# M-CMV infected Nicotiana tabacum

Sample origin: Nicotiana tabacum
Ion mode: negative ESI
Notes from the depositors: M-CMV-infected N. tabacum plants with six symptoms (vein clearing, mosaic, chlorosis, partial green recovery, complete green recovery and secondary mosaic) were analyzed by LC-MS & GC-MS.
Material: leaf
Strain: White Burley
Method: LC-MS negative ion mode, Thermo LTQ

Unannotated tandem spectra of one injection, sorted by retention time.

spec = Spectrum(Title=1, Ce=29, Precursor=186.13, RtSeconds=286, peak_list=[(91.90, 16), (92.95, 22), (115.92, 20), (121.92, 16), (122.88, 13), (123.95, 45), (124.85, 28), (140.95, 18), (146.95, 36), (148.00, 32), (154.91, 14), (165.89, 35), (166.82, 100), (167.88, 48)])

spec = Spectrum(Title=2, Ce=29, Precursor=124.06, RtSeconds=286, peak_list=[(61.63, 100), (79.63, 85), (90.74, 11), (91.99, 3), (92.80, 4), (103.82, 8), (104.89, 16), (123.82, 61)])

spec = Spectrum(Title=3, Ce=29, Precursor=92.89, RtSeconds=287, peak_list=[(59.96, 1), (92.76, 100)])

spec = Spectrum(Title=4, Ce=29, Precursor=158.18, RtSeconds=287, peak_list=[(112.86, 1), (114.67, 2), (128.88, 1), (138.88, 1), (158.05, 100)])

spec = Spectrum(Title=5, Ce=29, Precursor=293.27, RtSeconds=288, peak_list=[(192.99, 44), (194.18, 4), (221.15, 36), (222.20, 2), (236.01, 100), (237.13, 5), (249.13, 32), (250.22, 5)])

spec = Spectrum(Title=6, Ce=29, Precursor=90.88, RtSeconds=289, peak_list=[(58.92, 1), (76.94, 1), (90.82, 100)])

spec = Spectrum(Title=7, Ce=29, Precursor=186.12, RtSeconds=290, peak_list=[(90.85, 21), (91.74, 20), (92.83, 23), (115.96, 24), (121.81, 27), (123.92, 65), (124.91, 32), (141.01, 25), (146.90, 40), (147.96, 50), (148.91, 20), (166.09, 68), (166.97, 100), (167.98, 66)])

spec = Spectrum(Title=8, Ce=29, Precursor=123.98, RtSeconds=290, peak_list=[(59.86, 8), (61.71, 89), (79.10, 22), (79.82, 72), (90.77, 21), (91.88, 5), (93.87, 3), (103.83, 8), (104.88, 12), (105.85, 5), (108.90, 2), (123.86, 100)])

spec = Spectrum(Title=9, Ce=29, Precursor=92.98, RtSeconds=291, peak_list=[(73.93, 1), (92.79, 100)])

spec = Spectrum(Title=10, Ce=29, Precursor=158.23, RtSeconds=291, peak_list=[(111.91, 1), (112.83, 1), (114.63, 4), (128.92, 1), (138.88, 1), (158.06, 100)])

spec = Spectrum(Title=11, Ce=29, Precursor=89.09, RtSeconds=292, peak_list=[(88.59, 100)])

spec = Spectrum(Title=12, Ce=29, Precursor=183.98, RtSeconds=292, peak_list=[(88.72, 52), (89.85, 13), (120.91, 20), (123.01, 14), (138.84, 34), (139.87, 20), (140.86, 13), (144.96, 16), (145.85, 28), (146.92, 23), (153.99, 12), (155.06, 14), (164.98, 100), (165.96, 86)])

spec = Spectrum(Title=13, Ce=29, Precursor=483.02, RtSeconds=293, peak_list=[(142.77, 10), (160.92, 12), (176.97, 2), (178.90, 100), (277.32, 4), (320.87, 2), (451.08, 2), (465.41, 3)])

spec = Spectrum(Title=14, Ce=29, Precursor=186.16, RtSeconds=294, peak_list=[(90.89, 13), (91.88, 20), (92.89, 25), (115.91, 21), (116.89, 15), (121.98, 22), (123.91, 41), (124.81, 34), (140.99, 22), (146.93, 42), (147.99, 25), (165.95, 32), (166.89, 100), (167.95, 51)])

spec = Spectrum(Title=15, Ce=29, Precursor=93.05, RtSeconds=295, peak_list=[(61.92, 1), (92.80, 100)])

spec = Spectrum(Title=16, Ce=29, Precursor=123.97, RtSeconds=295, peak_list=[(58.96, 3), (60.03, 7), (61.64, 100), (79.66, 85), (90.78, 18), (103.83, 5), (104.90, 18), (105.97, 7), (108.79, 4), (123.80, 89)])

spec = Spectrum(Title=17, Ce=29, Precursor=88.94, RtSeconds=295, peak_list=[(70.89, 1), (88.69, 100)])

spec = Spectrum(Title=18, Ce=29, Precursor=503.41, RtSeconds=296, peak_list=[(161.00, 3), (197.21, 3), (341.42, 6), (359.19, 100), (360.20, 14), (385.19, 4), (467.41, 2), (485.17, 17), (486.27, 3)])

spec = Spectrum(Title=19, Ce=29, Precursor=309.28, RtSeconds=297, peak_list=[(155.02, 5), (171.11, 7), (193.14, 4), (199.16, 3), (200.08, 3), (211.16, 4), (247.15, 63), (248.23, 10), (265.12, 16), (266.27, 2), (273.22, 5), (281.15, 3), (291.19, 100), (292.17, 19)])

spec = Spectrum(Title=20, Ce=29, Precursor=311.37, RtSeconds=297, peak_list=[(155.05, 4), (171.00, 33), (172.11, 5), (183.10, 9), (201.05, 22), (223.20, 20), (235.16, 5), (248.27, 27), (266.30, 5), (275.30, 22), (276.24, 5), (292.22, 57), (293.09, 100), (294.31, 22)])

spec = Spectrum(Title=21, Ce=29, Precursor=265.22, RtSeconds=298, peak_list=[(142.96, 27), (148.90, 3), (203.17, 4), (220.84, 2), (247.11, 100), (248.14, 4)])

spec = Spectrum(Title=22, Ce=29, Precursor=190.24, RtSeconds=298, peak_list=[(189.48, 10), (190.09, 100)])

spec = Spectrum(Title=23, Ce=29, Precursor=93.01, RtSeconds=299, peak_list=[(92.04, 4), (92.76, 100)])

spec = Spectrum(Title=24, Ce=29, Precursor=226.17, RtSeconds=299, peak_list=[(181.04, 11), (198.12, 31), (199.21, 3), (208.17, 100), (209.10, 85), (210.14, 10)])

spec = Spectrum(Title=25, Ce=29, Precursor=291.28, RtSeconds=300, peak_list=[(165.03, 35), (166.09, 3), (247.13, 34), (248.13, 7), (273.16, 100), (274.14, 19)])

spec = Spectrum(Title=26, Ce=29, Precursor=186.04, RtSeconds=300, peak_list=[(90.84, 20), (91.94, 20), (92.89, 22), (115.86, 20), (122.66, 15), (123.84, 35), (124.94, 21), (141.00, 18), (146.87, 33), (147.91, 33), (148.97, 14), (165.94, 41), (166.97, 100), (167.92, 31)])

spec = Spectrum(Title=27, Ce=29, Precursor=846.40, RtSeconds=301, peak_list=[(699.44, 43), (725.56, 100), (726.70, 15), (769.26, 10), (769.86, 5), (770.79, 3), (784.51, 96)])

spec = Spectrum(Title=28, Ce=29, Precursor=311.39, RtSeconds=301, peak_list=[(170.94, 47), (171.98, 5), (183.07, 3), (185.04, 6), (194.99, 14), (196.96, 5), (201.05, 23), (211.03, 4), (213.18, 5), (275.19, 22), (276.21, 4), (292.41, 34), (293.19, 100), (294.20, 15)])

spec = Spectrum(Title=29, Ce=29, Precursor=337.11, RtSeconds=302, peak_list=[(104.92, 4), (110.92, 2), (122.92, 46), (124.90, 25), (137.01, 4), (141.01, 100), (194.90, 18), (217.07, 4), (319.17, 32)])

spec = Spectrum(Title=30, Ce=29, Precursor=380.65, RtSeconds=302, peak_list=[(181.31, 9), (198.92, 16), (217.18, 15), (293.08, 12), (295.31, 16), (299.32, 20), (309.21, 9), (311.05, 28), (337.52, 9), (345.20, 23), (348.12, 48), (349.13, 9), (361.55, 24), (363.11, 100)])
